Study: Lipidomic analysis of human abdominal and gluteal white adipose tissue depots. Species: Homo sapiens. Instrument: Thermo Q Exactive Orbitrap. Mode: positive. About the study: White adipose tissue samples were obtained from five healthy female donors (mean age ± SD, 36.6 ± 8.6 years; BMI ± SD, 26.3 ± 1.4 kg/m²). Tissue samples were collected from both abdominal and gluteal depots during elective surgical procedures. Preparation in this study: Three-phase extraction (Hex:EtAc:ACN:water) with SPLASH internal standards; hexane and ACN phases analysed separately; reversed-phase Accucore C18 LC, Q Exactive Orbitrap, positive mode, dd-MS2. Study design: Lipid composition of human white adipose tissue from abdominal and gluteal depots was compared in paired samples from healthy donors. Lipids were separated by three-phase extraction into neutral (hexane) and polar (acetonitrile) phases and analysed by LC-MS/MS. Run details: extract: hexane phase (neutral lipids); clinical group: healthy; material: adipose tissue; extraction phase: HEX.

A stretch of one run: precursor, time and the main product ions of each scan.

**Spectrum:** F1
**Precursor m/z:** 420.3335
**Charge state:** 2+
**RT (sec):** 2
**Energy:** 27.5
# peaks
195.123(1.00)
135.117(0.84)
191.180(0.39)
89.060(0.28)
133.086(0.26)
95.086(0.23)
65.863(0.23)
151.097(0.18)
153.128(0.18)
83.086(0.18)
121.102(0.18)
109.102(0.15)
294.879(0.14)
164.921(0.13)
96.964(0.10)
149.133(0.10)
209.190(0.10)
90.977(0.09)
107.086(0.09)
171.138(0.07)
69.071(0.06)
360.893(0.06)
$$$$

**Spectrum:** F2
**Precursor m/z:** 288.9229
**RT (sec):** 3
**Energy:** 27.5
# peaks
90.977(1.00)
220.935(0.12)
$$$$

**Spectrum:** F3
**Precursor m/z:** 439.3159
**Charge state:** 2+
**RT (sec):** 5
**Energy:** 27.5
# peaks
133.086(1.00)
89.060(0.90)
135.117(0.71)
371.163(0.62)
177.112(0.25)
96.963(0.25)
149.117(0.20)
239.149(0.20)
191.180(0.18)
81.071(0.13)
109.102(0.12)
121.102(0.11)
107.086(0.11)
149.133(0.11)
240.153(0.10)
83.086(0.10)
283.176(0.09)
195.123(0.09)
71.086(0.09)
87.045(0.08)
107.071(0.08)
90.977(0.08)
$$$$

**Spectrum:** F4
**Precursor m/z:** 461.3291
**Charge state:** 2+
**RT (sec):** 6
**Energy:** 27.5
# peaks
89.060(1.00)
133.086(0.98)
135.117(0.95)
66.172(0.38)
177.113(0.26)
191.180(0.24)
121.102(0.22)
107.086(0.21)
149.118(0.21)
96.964(0.19)
83.086(0.17)
239.149(0.10)
136.121(0.09)
164.921(0.09)
107.071(0.09)
119.086(0.08)
95.086(0.08)
221.140(0.07)
415.255(0.07)
125.058(0.07)
346.851(0.07)
433.194(0.07)
$$$$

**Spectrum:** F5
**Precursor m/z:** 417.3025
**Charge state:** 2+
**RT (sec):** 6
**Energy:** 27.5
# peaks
89.060(1.00)
135.117(0.80)
133.086(0.77)
66.290(0.37)
177.113(0.25)
357.147(0.20)
191.180(0.20)
107.086(0.19)
121.102(0.18)
149.118(0.16)
220.935(0.16)
82.946(0.15)
66.298(0.15)
66.299(0.15)
96.962(0.15)
149.133(0.14)
80.949(0.14)
283.176(0.14)
107.071(0.13)
90.977(0.12)
195.123(0.11)
69.071(0.11)
$$$$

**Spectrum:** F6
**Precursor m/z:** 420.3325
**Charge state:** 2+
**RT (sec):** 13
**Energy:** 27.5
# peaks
195.123(1.00)
135.117(0.99)
191.180(0.51)
89.060(0.45)
133.086(0.32)
95.086(0.30)
151.097(0.23)
153.128(0.22)
121.102(0.20)
66.232(0.19)
83.086(0.17)
107.086(0.17)
109.102(0.15)
149.133(0.12)
294.879(0.11)
209.190(0.11)
107.071(0.10)
177.113(0.10)
90.977(0.10)
164.921(0.08)
96.965(0.08)
171.139(0.07)
$$$$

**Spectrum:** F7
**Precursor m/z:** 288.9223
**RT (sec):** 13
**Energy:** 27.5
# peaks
90.977(1.00)
220.935(0.13)
96.963(0.02)
$$$$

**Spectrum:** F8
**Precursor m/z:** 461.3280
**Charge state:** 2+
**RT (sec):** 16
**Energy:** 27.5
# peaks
89.060(1.00)
133.086(0.91)
135.117(0.60)
177.112(0.26)
191.180(0.23)
149.118(0.20)
96.963(0.20)
107.086(0.15)
96.966(0.14)
121.102(0.11)
149.133(0.10)
119.086(0.09)
327.202(0.07)
87.045(0.07)
283.176(0.06)
107.967(0.06)
371.228(0.06)
239.149(0.06)
904.483(0.06)
83.086(0.05)
107.071(0.05)
95.086(0.05)
$$$$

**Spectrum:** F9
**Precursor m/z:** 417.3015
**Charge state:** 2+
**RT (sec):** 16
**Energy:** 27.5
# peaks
133.086(1.00)
89.060(0.89)
135.117(0.81)
65.698(0.45)
96.964(0.36)
65.700(0.31)
177.112(0.30)
107.086(0.24)
239.149(0.24)
191.180(0.23)
90.977(0.23)
121.101(0.21)
164.921(0.20)
283.175(0.19)
149.117(0.18)
82.946(0.17)
149.133(0.17)
220.934(0.12)
327.202(0.11)
80.948(0.11)
219.619(0.10)
119.086(0.09)
$$$$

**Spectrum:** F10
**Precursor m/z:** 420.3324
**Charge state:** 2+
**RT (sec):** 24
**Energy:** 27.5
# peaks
195.123(1.00)
135.117(0.77)
191.180(0.41)
89.060(0.26)
95.086(0.23)
121.102(0.22)
151.097(0.20)
133.086(0.19)
109.102(0.19)
107.086(0.15)
294.879(0.14)
153.128(0.14)
209.190(0.13)
83.086(0.12)
149.133(0.11)
66.235(0.10)
164.921(0.09)
107.071(0.09)
90.977(0.09)
96.964(0.08)
149.117(0.07)
177.112(0.07)
$$$$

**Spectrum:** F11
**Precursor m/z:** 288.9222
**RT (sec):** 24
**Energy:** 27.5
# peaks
90.977(1.00)
220.935(0.12)
$$$$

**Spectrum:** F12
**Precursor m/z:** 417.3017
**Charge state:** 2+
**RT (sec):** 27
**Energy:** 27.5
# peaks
89.060(1.00)
135.117(0.77)
133.086(0.77)
65.653(0.67)
96.964(0.32)
191.180(0.27)
177.112(0.23)
239.149(0.20)
107.086(0.19)
121.102(0.19)
82.945(0.16)
83.086(0.15)
90.977(0.13)
283.176(0.12)
149.118(0.12)
327.201(0.11)
107.071(0.11)
93.071(0.11)
357.147(0.11)
65.655(0.10)
80.948(0.09)
371.227(0.09)
$$$$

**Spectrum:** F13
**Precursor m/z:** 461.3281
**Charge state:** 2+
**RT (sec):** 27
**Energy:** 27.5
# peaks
89.060(1.00)
133.086(0.87)
135.117(0.85)
65.876(0.50)
149.117(0.20)
96.965(0.19)
177.112(0.18)
191.180(0.17)
107.086(0.17)
239.149(0.14)
83.086(0.10)
87.045(0.09)
119.086(0.09)
283.176(0.08)
164.921(0.08)
121.101(0.08)
93.071(0.06)
235.119(0.06)
107.071(0.06)
317.650(0.06)
195.123(0.06)
221.139(0.06)
$$$$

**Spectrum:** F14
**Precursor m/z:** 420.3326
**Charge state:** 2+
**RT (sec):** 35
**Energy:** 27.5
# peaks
195.123(1.00)
135.117(0.89)
191.180(0.44)
133.086(0.30)
95.086(0.29)
89.060(0.25)
121.102(0.23)
151.097(0.20)
153.128(0.18)
96.963(0.17)
107.086(0.15)
109.102(0.15)
209.190(0.14)
164.921(0.12)
83.086(0.11)
294.879(0.11)
90.977(0.09)
107.071(0.08)
177.112(0.08)
171.138(0.08)
149.133(0.07)
360.893(0.06)
$$$$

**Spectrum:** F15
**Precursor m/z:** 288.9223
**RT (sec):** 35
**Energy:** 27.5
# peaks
90.977(1.00)
220.935(0.12)
$$$$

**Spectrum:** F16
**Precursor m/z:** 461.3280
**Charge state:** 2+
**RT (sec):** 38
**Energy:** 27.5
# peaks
89.060(1.00)
133.086(0.90)
135.117(0.81)
65.701(0.51)
96.963(0.23)
177.112(0.22)
191.180(0.17)
149.117(0.11)
121.102(0.11)
107.086(0.11)
149.133(0.10)
65.703(0.10)
80.949(0.09)
119.086(0.08)
107.071(0.07)
438.590(0.06)
195.123(0.06)
241.954(0.05)
911.306(0.05)
83.086(0.05)
479.364(0.05)
87.045(0.05)
$$$$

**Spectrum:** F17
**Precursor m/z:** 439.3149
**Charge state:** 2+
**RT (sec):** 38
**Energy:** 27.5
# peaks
89.060(1.00)
133.086(0.77)
135.117(0.57)
371.163(0.38)
65.755(0.34)
149.118(0.15)
177.112(0.15)
239.149(0.14)
81.070(0.13)
191.180(0.12)
121.101(0.12)
149.133(0.11)
96.966(0.10)
107.086(0.09)
327.201(0.08)
83.086(0.08)
107.071(0.08)
95.086(0.07)
151.097(0.07)
65.753(0.07)
283.175(0.07)
96.962(0.06)
$$$$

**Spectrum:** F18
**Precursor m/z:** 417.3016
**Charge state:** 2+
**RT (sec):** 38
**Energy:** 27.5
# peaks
89.060(1.00)
133.086(0.91)
135.117(0.70)
66.296(0.28)
191.180(0.18)
220.935(0.15)
177.113(0.14)
357.146(0.14)
239.149(0.14)
82.945(0.13)
149.117(0.13)
164.920(0.13)
66.294(0.12)
66.303(0.11)
66.304(0.10)
107.086(0.10)
96.965(0.09)
283.175(0.09)
66.301(0.08)
80.948(0.08)
107.071(0.08)
173.990(0.07)
$$$$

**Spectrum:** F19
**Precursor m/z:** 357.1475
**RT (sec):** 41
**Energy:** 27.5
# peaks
357.147(1.00)
90.977(0.85)
220.935(0.63)
96.963(0.08)
288.922(0.06)
164.921(0.05)
83.086(0.05)
280.993(0.05)
158.964(0.04)
254.212(0.04)
121.102(0.04)
69.071(0.03)
286.949(0.03)
54.988(0.03)
52.925(0.03)
205.830(0.03)
243.966(0.03)
226.772(0.03)
118.834(0.03)
55.895(0.03)
108.042(0.03)
353.658(0.03)
$$$$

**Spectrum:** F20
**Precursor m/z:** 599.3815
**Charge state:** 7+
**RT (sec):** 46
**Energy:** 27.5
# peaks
298.202(1.00)
385.270(0.63)
499.302(0.39)
302.197(0.22)
416.228(0.18)
467.349(0.16)
1857.151(0.16)
1333.649(0.16)
3629.769(0.16)
916.518(0.15)
2064.804(0.14)
2138.012(0.14)
1477.549(0.14)
881.743(0.13)
1191.419(0.12)
458.855(0.12)
659.489(0.12)
287.921(0.11)
$$$$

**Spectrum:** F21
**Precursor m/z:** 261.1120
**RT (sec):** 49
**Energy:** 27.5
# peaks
261.112(1.00)
243.101(0.20)
217.105(0.05)
129.053(0.03)
$$$$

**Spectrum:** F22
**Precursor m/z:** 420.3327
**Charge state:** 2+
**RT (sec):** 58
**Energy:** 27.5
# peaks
195.123(1.00)
135.117(0.97)
191.180(0.41)
89.060(0.38)
133.086(0.28)
95.086(0.24)
121.102(0.21)
153.128(0.20)
151.097(0.19)
109.102(0.18)
83.086(0.17)
66.399(0.16)
209.190(0.13)
107.086(0.12)
294.879(0.12)
90.977(0.10)
177.113(0.10)
149.133(0.09)
96.964(0.08)
164.921(0.08)
59.050(0.08)
171.138(0.08)
$$$$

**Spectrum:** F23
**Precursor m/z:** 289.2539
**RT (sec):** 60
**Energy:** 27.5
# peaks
90.977(1.00)
289.254(0.21)
253.233(0.09)
220.935(0.09)
96.964(0.06)
57.071(0.02)
$$$$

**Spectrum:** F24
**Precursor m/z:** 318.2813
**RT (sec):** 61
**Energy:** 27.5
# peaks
318.281(1.00)
256.264(0.42)
282.260(0.36)
274.274(0.07)
300.270(0.05)
114.073(0.04)
88.077(0.03)
300.290(0.03)
102.093(0.02)
286.127(0.01)
113.061(0.01)
$$$$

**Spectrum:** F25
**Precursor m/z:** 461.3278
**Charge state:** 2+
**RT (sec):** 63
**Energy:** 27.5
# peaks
89.060(1.00)
133.086(0.89)
135.117(0.71)
119.086(0.56)
120.089(0.33)
177.113(0.30)
65.978(0.29)
121.101(0.18)
149.118(0.17)
107.086(0.16)
191.180(0.16)
195.123(0.12)
96.964(0.12)
327.202(0.09)
83.086(0.08)
135.081(0.08)
283.175(0.08)
415.184(0.07)
149.133(0.07)
107.071(0.06)
65.977(0.06)
69.071(0.05)
$$$$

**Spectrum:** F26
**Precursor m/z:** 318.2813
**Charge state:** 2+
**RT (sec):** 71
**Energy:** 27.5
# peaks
318.282(1.00)
282.260(0.22)
256.264(0.18)
80.949(0.07)
300.271(0.04)
66.094(0.03)
66.092(0.03)
82.946(0.03)
274.275(0.02)
96.966(0.02)
113.060(0.02)
96.963(0.02)
164.921(0.01)
286.126(0.01)
183.175(0.01)
454.560(0.01)
114.073(0.01)
486.194(0.01)
344.278(0.01)
110.507(0.01)
96.923(0.01)
54.490(0.01)
$$$$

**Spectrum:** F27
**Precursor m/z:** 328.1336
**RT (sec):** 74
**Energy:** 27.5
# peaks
328.134(1.00)
310.123(0.52)
96.963(0.07)
80.949(0.07)
98.985(0.04)
184.206(0.04)
96.966(0.03)
57.071(0.03)
89.060(0.03)
293.213(0.03)
164.921(0.02)
81.070(0.02)
275.201(0.02)
159.042(0.02)
109.102(0.02)
95.086(0.02)
82.946(0.02)
277.174(0.02)
58.066(0.02)
264.331(0.01)
187.827(0.01)
281.790(0.01)
$$$$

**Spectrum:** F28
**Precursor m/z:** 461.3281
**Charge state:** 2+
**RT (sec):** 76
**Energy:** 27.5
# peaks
89.060(1.00)
133.086(0.93)
135.117(0.80)
177.113(0.30)
66.302(0.29)
191.180(0.20)
121.102(0.18)
107.086(0.16)
80.949(0.15)
96.964(0.15)
149.118(0.14)
87.045(0.12)
107.071(0.11)
149.133(0.11)
66.304(0.10)
283.175(0.10)
93.070(0.10)
239.150(0.10)
119.086(0.09)
327.201(0.09)
195.123(0.08)
134.090(0.08)
$$$$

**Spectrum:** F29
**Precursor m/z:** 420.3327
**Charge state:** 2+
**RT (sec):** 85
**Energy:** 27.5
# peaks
195.123(1.00)
135.117(0.69)
191.180(0.40)
65.673(0.28)
89.060(0.25)
95.086(0.23)
219.174(0.23)
121.102(0.19)
294.878(0.17)
133.086(0.16)
83.086(0.15)
109.102(0.15)
80.949(0.14)
153.128(0.14)
164.921(0.14)
96.965(0.12)
107.086(0.12)
151.097(0.11)
360.893(0.10)
318.846(0.09)
284.850(0.09)
209.190(0.08)
$$$$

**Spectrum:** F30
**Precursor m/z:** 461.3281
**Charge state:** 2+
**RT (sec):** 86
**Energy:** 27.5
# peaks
89.060(1.00)
133.086(0.71)
135.117(0.62)
177.112(0.22)
121.102(0.21)
66.158(0.21)
191.180(0.21)
96.963(0.15)
66.160(0.12)
107.086(0.12)
149.117(0.12)
239.149(0.11)
80.949(0.11)
107.071(0.10)
87.045(0.08)
283.176(0.07)
119.086(0.07)
107.967(0.07)
149.133(0.07)
83.086(0.06)
82.946(0.06)
164.921(0.06)
$$$$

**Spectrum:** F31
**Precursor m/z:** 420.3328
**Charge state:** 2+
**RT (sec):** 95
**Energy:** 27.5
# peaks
135.117(1.00)
195.123(0.89)
191.180(0.32)
89.060(0.32)
95.086(0.26)
121.102(0.24)
133.086(0.23)
109.102(0.20)
151.097(0.19)
153.128(0.17)
294.878(0.15)
164.921(0.14)
66.117(0.13)
83.086(0.13)
209.190(0.13)
149.133(0.11)
80.949(0.09)
219.175(0.08)
318.846(0.07)
107.086(0.07)
284.850(0.07)
177.113(0.07)
$$$$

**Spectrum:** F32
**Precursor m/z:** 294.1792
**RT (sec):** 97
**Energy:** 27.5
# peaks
221.118(1.00)
203.107(0.54)
161.096(0.39)
57.071(0.32)
281.175(0.28)
165.055(0.15)
294.178(0.12)
175.112(0.11)
179.107(0.06)
263.165(0.04)
238.116(0.03)
164.921(0.03)
$$$$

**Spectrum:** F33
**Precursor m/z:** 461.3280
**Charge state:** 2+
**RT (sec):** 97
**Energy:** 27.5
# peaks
89.060(1.00)
133.086(0.74)
135.117(0.70)
66.414(0.26)
191.180(0.23)
177.112(0.23)
121.102(0.20)
149.118(0.17)
107.086(0.15)
96.964(0.12)
149.133(0.12)
80.948(0.10)
283.176(0.09)
83.086(0.09)
107.071(0.09)
195.123(0.08)
119.086(0.08)
239.150(0.07)
87.044(0.06)
514.458(0.06)
82.946(0.06)
724.827(0.05)
$$$$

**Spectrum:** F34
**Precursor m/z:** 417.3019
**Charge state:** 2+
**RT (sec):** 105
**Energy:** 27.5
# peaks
89.060(1.00)
133.086(0.81)
135.117(0.67)
121.101(0.32)
66.298(0.28)
177.112(0.27)
191.180(0.23)
80.949(0.23)
149.118(0.19)
107.086(0.18)
220.935(0.17)
96.963(0.17)
327.202(0.16)
239.149(0.15)
90.977(0.15)
283.176(0.14)
82.946(0.14)
83.086(0.14)
96.966(0.14)
66.307(0.13)
66.305(0.13)
66.300(0.13)
$$$$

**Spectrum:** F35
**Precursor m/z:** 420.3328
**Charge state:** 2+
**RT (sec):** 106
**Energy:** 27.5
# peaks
135.117(1.00)
195.123(0.83)
191.180(0.44)
89.060(0.35)
95.086(0.23)
133.086(0.21)
219.175(0.20)
121.102(0.19)
151.097(0.19)
153.128(0.19)
83.086(0.14)
109.102(0.13)
107.086(0.12)
164.921(0.11)
66.469(0.11)
171.138(0.11)
202.217(0.10)
149.133(0.10)
294.878(0.09)
318.846(0.07)
209.190(0.07)
90.977(0.07)
$$$$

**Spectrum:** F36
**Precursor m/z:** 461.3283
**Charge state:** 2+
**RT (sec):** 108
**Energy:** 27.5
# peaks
133.086(1.00)
89.060(0.91)
135.117(0.84)
65.806(0.32)
177.112(0.19)
121.102(0.16)
96.963(0.16)
191.180(0.16)
149.118(0.14)
80.949(0.13)
107.086(0.10)
65.808(0.10)
83.086(0.10)
149.133(0.09)
69.071(0.08)
239.150(0.08)
119.086(0.07)
107.071(0.07)
283.176(0.06)
87.045(0.06)
195.123(0.06)
206.308(0.05)
$$$$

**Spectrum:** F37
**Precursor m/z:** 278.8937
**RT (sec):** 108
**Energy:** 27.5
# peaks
149.024(1.00)
209.081(0.23)
80.949(0.21)
57.071(0.20)
191.071(0.15)
167.034(0.06)
90.977(0.03)
$$$$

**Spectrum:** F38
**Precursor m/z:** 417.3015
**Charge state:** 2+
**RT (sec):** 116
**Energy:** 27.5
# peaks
89.060(1.00)
133.086(0.88)
135.117(0.78)
65.937(0.51)
191.180(0.28)
82.946(0.26)
90.977(0.24)
80.949(0.24)
177.112(0.23)
149.118(0.21)
357.148(0.20)
283.175(0.19)
96.966(0.19)
121.101(0.18)
327.202(0.17)
107.086(0.16)
65.935(0.14)
107.071(0.13)
164.920(0.12)
83.086(0.12)
96.962(0.12)
220.935(0.12)
$$$$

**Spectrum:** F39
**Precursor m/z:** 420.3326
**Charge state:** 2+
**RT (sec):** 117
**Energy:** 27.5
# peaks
135.117(1.00)
195.123(0.96)
191.180(0.44)
89.060(0.34)
95.086(0.30)
133.086(0.27)
151.097(0.24)
96.964(0.23)
121.102(0.22)
153.128(0.19)
83.086(0.18)
109.102(0.17)
219.175(0.17)
294.879(0.14)
107.086(0.11)
209.190(0.10)
69.071(0.09)
164.921(0.09)
149.133(0.09)
177.112(0.07)
80.949(0.07)
171.138(0.06)
$$$$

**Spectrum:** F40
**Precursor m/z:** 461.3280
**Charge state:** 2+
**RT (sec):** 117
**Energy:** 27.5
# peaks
89.060(1.00)
133.086(0.92)
135.117(0.64)
65.703(0.30)
177.112(0.25)
65.705(0.21)
149.118(0.19)
96.963(0.19)
191.180(0.16)
121.102(0.14)
107.086(0.13)
83.086(0.11)
107.071(0.11)
283.176(0.10)
149.133(0.10)
87.045(0.10)
119.086(0.09)
80.948(0.07)
239.149(0.07)
327.201(0.06)
164.921(0.06)
582.754(0.06)
$$$$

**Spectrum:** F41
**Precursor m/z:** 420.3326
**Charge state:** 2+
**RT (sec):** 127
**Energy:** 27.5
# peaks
195.123(1.00)
135.117(0.86)
191.180(0.49)
89.060(0.33)
133.086(0.27)
95.086(0.24)
151.097(0.20)
153.128(0.20)
121.102(0.15)
83.086(0.14)
109.102(0.13)
294.878(0.13)
209.191(0.12)
107.086(0.11)
66.300(0.11)
80.948(0.11)
149.133(0.10)
164.921(0.08)
96.964(0.08)
177.112(0.08)
284.850(0.07)
90.977(0.07)
$$$$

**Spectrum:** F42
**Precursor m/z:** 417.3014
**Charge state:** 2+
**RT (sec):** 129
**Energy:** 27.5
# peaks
89.060(1.00)
135.117(0.83)
133.086(0.73)
65.675(0.34)
177.113(0.31)
65.677(0.30)
82.946(0.26)
121.101(0.21)
357.147(0.21)
283.175(0.19)
149.118(0.18)
239.150(0.18)
191.180(0.18)
107.086(0.17)
80.948(0.17)
327.202(0.16)
96.966(0.15)
107.071(0.13)
220.934(0.12)
90.977(0.11)
69.071(0.11)
93.070(0.09)
$$$$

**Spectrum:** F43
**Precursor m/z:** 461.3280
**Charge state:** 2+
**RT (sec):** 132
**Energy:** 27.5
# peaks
89.060(1.00)
133.086(0.87)
135.117(0.75)
177.113(0.22)
96.963(0.21)
121.102(0.20)
191.180(0.20)
96.966(0.15)
107.086(0.14)
119.086(0.12)
149.117(0.12)
83.086(0.11)
136.120(0.11)
239.150(0.10)
80.948(0.10)
327.201(0.09)
149.133(0.09)
283.175(0.09)
107.071(0.07)
107.967(0.07)
87.045(0.06)
195.123(0.06)
$$$$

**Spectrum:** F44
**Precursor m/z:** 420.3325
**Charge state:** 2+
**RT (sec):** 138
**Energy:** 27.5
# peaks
135.117(1.00)
195.123(0.94)
89.060(0.31)
191.180(0.30)
133.086(0.25)
95.086(0.23)
151.097(0.19)
83.086(0.16)
153.127(0.16)
107.086(0.15)
121.102(0.15)
96.963(0.14)
109.102(0.12)
149.133(0.11)
294.879(0.09)
69.071(0.09)
164.921(0.08)
107.071(0.08)
171.138(0.07)
177.113(0.06)
360.894(0.06)
80.948(0.05)
$$$$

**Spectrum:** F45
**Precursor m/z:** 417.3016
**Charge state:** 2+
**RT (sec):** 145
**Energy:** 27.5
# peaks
89.060(1.00)
133.086(0.88)
135.117(0.87)
357.148(0.30)
121.102(0.22)
66.301(0.21)
177.112(0.19)
149.118(0.19)
107.086(0.18)
191.180(0.17)
283.176(0.17)
80.949(0.17)
82.946(0.17)
66.299(0.14)
239.150(0.14)
83.086(0.13)
327.201(0.12)
149.133(0.11)
96.963(0.11)
220.935(0.09)
66.307(0.09)
107.071(0.09)
$$$$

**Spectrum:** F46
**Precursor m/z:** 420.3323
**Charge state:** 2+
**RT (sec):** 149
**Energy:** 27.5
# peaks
135.117(1.00)
195.123(0.94)
191.180(0.36)
89.060(0.32)
95.086(0.23)
133.086(0.22)
153.128(0.20)
151.097(0.20)
96.964(0.17)
109.102(0.16)
121.102(0.14)
83.086(0.14)
107.086(0.14)
294.879(0.13)
164.921(0.11)
149.133(0.10)
209.190(0.10)
171.138(0.10)
80.949(0.09)
177.113(0.08)
107.071(0.08)
249.898(0.07)
$$$$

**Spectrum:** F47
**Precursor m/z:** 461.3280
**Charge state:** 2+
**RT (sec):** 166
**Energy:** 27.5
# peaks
89.060(1.00)
133.086(0.96)
135.117(0.75)
177.112(0.22)
66.472(0.20)
191.179(0.19)
121.102(0.18)
149.117(0.15)
107.086(0.15)
283.175(0.11)
239.149(0.10)
96.963(0.09)
119.086(0.07)
83.086(0.07)
195.123(0.06)
149.133(0.06)
71.086(0.06)
136.120(0.06)
95.086(0.05)
164.921(0.05)
120.089(0.05)
107.967(0.05)
$$$$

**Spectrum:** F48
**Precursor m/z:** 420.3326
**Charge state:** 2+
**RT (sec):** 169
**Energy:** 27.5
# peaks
195.123(1.00)
135.117(0.93)
191.180(0.38)
89.060(0.30)
95.086(0.26)
133.086(0.24)
83.086(0.20)
151.097(0.18)
153.128(0.17)
121.102(0.16)
294.879(0.15)
109.102(0.15)
66.302(0.14)
107.086(0.14)
149.133(0.13)
164.921(0.13)
171.138(0.09)
107.071(0.08)
80.949(0.08)
284.850(0.07)
149.118(0.07)
97.065(0.06)
$$$$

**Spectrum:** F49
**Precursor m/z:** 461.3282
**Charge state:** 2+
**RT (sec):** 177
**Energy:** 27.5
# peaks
89.060(1.00)
133.086(0.70)
135.117(0.68)
66.301(0.25)
177.112(0.22)
121.102(0.17)
191.180(0.17)
96.964(0.16)
107.086(0.12)
327.202(0.12)
164.920(0.12)
119.086(0.11)
149.133(0.10)
66.299(0.09)
149.117(0.09)
239.149(0.09)
87.045(0.08)
83.086(0.08)
107.071(0.08)
69.071(0.07)
283.175(0.06)
195.123(0.06)
$$$$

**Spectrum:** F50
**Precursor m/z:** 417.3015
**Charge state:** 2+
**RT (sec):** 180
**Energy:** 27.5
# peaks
89.060(1.00)
133.086(0.98)
135.117(0.79)
96.964(0.58)
357.147(0.30)
177.113(0.25)
191.180(0.22)
121.102(0.19)
107.086(0.17)
82.946(0.17)
283.175(0.16)
239.150(0.15)
149.118(0.15)
220.934(0.12)
228.329(0.12)
83.086(0.11)
164.921(0.11)
195.123(0.10)
136.120(0.08)
280.890(0.08)
107.071(0.08)
145.383(0.07)
$$$$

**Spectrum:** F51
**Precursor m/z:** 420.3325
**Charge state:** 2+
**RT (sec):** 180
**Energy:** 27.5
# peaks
195.123(1.00)
135.117(0.90)
191.180(0.43)
121.102(0.28)
89.060(0.27)
133.086(0.27)
95.086(0.25)
109.102(0.20)
153.128(0.18)
151.097(0.17)
107.086(0.15)
171.138(0.15)
164.921(0.12)
294.879(0.11)
149.133(0.11)
80.949(0.10)
83.086(0.09)
209.190(0.09)
66.300(0.09)
107.071(0.08)
177.112(0.07)
249.898(0.07)
$$$$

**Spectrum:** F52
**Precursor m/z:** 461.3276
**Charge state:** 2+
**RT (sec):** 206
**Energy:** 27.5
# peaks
89.060(1.00)
133.086(0.87)
135.117(0.68)
65.643(0.51)
121.102(0.22)
191.179(0.20)
177.112(0.19)
96.963(0.15)
149.133(0.14)
107.086(0.13)
83.086(0.12)
149.118(0.12)
71.086(0.08)
96.966(0.08)
283.176(0.08)
107.071(0.08)
371.226(0.08)
164.921(0.07)
773.209(0.06)
195.124(0.06)
426.332(0.06)
90.977(0.05)
$$$$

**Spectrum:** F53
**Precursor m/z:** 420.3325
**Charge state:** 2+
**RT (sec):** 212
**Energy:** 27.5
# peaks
195.123(1.00)
135.117(0.85)
191.180(0.35)
89.060(0.33)
133.086(0.23)
95.086(0.22)
153.128(0.20)
171.138(0.20)
109.102(0.19)
151.097(0.17)
121.102(0.16)
83.086(0.16)
66.301(0.15)
149.133(0.12)
107.086(0.11)
249.899(0.10)
80.948(0.10)
294.879(0.10)
209.190(0.09)
164.921(0.09)
96.965(0.07)
90.977(0.06)
$$$$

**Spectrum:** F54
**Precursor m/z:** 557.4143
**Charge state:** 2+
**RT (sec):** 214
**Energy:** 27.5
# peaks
133.086(1.00)
89.060(0.94)
177.112(0.33)
499.078(0.19)
85.102(0.18)
149.118(0.17)
164.921(0.16)
96.964(0.14)
87.045(0.14)
278.894(0.13)
117.091(0.10)
80.948(0.10)
90.064(0.09)
221.138(0.07)
131.071(0.07)
134.090(0.06)
102.068(0.06)
178.116(0.06)
80.055(0.06)
522.389(0.05)
226.952(0.05)
288.922(0.05)
$$$$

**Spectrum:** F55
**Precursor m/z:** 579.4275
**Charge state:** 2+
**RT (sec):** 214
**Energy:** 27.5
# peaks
89.060(1.00)
133.086(0.87)
85.102(0.43)
177.112(0.34)
87.045(0.26)
96.964(0.25)
149.118(0.22)
81.071(0.19)
95.086(0.18)
109.102(0.18)
385.179(0.17)
83.086(0.16)
111.117(0.13)
97.102(0.11)
164.921(0.10)
762.332(0.10)
586.752(0.09)
735.543(0.09)
121.102(0.09)
721.043(0.08)
434.583(0.08)
208.319(0.08)
$$$$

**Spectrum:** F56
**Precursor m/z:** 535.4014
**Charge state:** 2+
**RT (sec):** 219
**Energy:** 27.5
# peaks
89.060(1.00)
133.086(0.94)
177.112(0.38)
149.117(0.19)
85.102(0.18)
87.045(0.12)
96.966(0.10)
80.055(0.10)
117.091(0.09)
95.086(0.08)
83.086(0.07)
80.948(0.07)
124.081(0.06)
159.102(0.06)
1047.943(0.06)
404.962(0.05)
97.102(0.05)
945.503(0.05)
494.018(0.05)
746.259(0.05)
135.117(0.05)
155.099(0.05)
$$$$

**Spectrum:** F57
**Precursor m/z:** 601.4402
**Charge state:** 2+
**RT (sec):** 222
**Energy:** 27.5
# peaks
89.060(1.00)
133.086(0.92)
177.112(0.39)
149.118(0.21)
85.102(0.19)
87.045(0.17)
96.963(0.16)
95.086(0.14)
117.091(0.10)
131.071(0.09)
97.102(0.09)
221.139(0.08)
164.921(0.08)
199.126(0.08)
124.081(0.07)
121.102(0.07)
313.274(0.07)
311.294(0.06)
102.068(0.06)
109.102(0.06)
83.086(0.06)
105.070(0.05)
$$$$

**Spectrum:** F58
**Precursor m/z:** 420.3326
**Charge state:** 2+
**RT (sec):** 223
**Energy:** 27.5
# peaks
195.123(1.00)
135.117(0.84)
171.138(0.44)
191.180(0.42)
89.060(0.29)
133.086(0.25)
95.086(0.21)
151.097(0.19)
153.128(0.16)
107.086(0.15)
294.879(0.15)
121.102(0.15)
164.921(0.15)
83.086(0.14)
66.300(0.14)
109.102(0.13)
149.133(0.12)
249.899(0.12)
80.948(0.11)
177.113(0.11)
90.977(0.08)
107.071(0.08)
$$$$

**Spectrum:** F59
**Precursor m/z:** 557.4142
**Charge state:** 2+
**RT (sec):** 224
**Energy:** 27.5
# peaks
89.060(1.00)
133.086(0.81)
177.113(0.30)
149.118(0.22)
96.965(0.17)
85.102(0.14)
164.921(0.12)
499.078(0.10)
87.045(0.09)
155.099(0.08)
117.091(0.07)
80.055(0.06)
134.090(0.05)
102.068(0.05)
80.948(0.05)
97.102(0.05)
199.125(0.05)
107.071(0.05)
124.081(0.04)
288.922(0.04)
131.071(0.04)
728.313(0.04)
$$$$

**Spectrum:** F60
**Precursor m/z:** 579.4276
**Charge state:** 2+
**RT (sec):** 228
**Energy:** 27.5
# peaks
89.060(1.00)
133.086(0.95)
177.112(0.36)
96.964(0.32)
85.102(0.20)
87.045(0.18)
117.091(0.15)
97.102(0.15)
149.118(0.13)
95.086(0.12)
81.070(0.11)
385.179(0.11)
107.071(0.09)
109.101(0.09)
83.086(0.09)
131.071(0.09)
96.923(0.07)
221.139(0.07)
102.068(0.06)
426.784(0.06)
283.175(0.06)
80.948(0.05)
$$$$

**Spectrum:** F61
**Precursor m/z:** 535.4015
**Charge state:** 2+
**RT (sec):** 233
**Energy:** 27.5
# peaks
89.060(1.00)
133.086(0.71)
177.112(0.29)
96.964(0.20)
87.045(0.15)
85.102(0.13)
149.118(0.13)
102.068(0.09)
124.081(0.09)
135.117(0.07)
121.123(0.06)
117.091(0.06)
97.102(0.06)
221.139(0.05)
283.175(0.05)
830.379(0.05)
357.148(0.05)
83.086(0.04)
498.124(0.04)
105.070(0.04)
327.201(0.04)
678.925(0.04)
$$$$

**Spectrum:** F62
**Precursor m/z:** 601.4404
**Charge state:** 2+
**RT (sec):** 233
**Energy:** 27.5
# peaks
89.060(1.00)
133.086(0.96)
177.113(0.44)
149.118(0.20)
87.045(0.18)
85.102(0.15)
96.964(0.14)
95.086(0.11)
313.274(0.09)
314.278(0.09)
97.102(0.09)
117.092(0.07)
131.071(0.07)
283.176(0.07)
175.097(0.07)
102.068(0.07)
164.921(0.06)
221.139(0.06)
199.126(0.06)
111.117(0.06)
134.090(0.06)
566.487(0.06)
$$$$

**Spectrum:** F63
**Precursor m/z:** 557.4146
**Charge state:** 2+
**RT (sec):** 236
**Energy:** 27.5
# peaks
89.060(1.00)
133.086(0.89)
177.113(0.37)
85.102(0.19)
164.921(0.18)
499.079(0.17)
87.045(0.17)
149.118(0.15)
96.963(0.12)
278.893(0.10)
221.139(0.09)
117.092(0.07)
440.848(0.06)
107.071(0.06)
155.099(0.05)
124.081(0.05)
97.102(0.05)
324.756(0.05)
327.201(0.05)
1080.433(0.05)
111.117(0.05)
357.149(0.05)
$$$$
